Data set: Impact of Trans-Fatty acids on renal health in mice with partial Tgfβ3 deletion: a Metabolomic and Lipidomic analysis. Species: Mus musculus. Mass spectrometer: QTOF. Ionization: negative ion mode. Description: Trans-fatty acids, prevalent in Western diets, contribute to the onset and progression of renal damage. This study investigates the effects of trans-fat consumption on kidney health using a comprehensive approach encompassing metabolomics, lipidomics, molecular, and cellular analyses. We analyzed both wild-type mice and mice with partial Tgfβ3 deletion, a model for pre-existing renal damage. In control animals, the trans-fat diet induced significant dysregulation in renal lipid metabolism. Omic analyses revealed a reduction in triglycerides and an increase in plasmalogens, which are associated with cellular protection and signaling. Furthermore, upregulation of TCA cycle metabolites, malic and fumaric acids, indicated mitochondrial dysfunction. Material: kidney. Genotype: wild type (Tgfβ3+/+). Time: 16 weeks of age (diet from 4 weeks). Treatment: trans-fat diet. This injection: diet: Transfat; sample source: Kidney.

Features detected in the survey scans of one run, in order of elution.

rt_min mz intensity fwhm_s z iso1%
19.04 774.555 1.1e3 11 1 65
19.06 188.933 9.8e2 41 - -
19.08 1096.193 1.5e3 184 - -
19.08 350.862 1.0e3 13 - -
19.09 218.884 1.2e3 15 - -
19.11 712.645 3.1e3 13 1 52
19.11 1127.168 1.9e3 191 - -
19.11 756.591 1.3e3 27 - -
19.11 820.064 1.0e3 87 - -
19.13 1101.145 1.7e3 168 - -
19.13 1103.141 1.6e3 166 - -
19.13 430.009 1.6e3 110 - -
19.13 818.068 1.1e3 233 - -
19.13 765.624 1.1e3 18 - -
19.14 779.541 2.0e3 11 1 49
19.14 769.506 1.1e3 11 - -
19.16 413.002 1.8e3 308 - -
19.18 1104.136 1.5e3 167 - -
19.18 1097.194 1.4e3 186 - -
19.18 828.460 1.3e3 17 - -
19.19 1100.146 2.0e3 178 - -
19.21 126.936 1.0e3 11 - -
19.23 1112.172 2.1e3 169 - -
19.23 448.976 1.6e3 255 - -
19.24 956.970 9.8e2 118 - -
19.26 1126.169 3.0e3 186 - -
19.26 307.969 1.1e3 140 - -
19.26 1088.158 1.0e3 122 - -
19.28 522.992 1.2e3 175 - -
19.28 914.665 9.7e2 36 - -
19.29 329.030 2.0e3 164 - -
19.29 336.870 1.0e3 18 - -
19.31 449.971 2.1e3 275 - -
19.31 656.033 1.2e3 60 - -
19.31 456.007 1.1e3 123 - -
19.31 388.874 9.8e2 36 - -
19.33 533.021 2.8e3 287 - -
19.33 1115.146 1.8e3 177 - -
19.33 1117.140 1.5e3 183 - -
19.33 465.920 1.5e3 271 - -
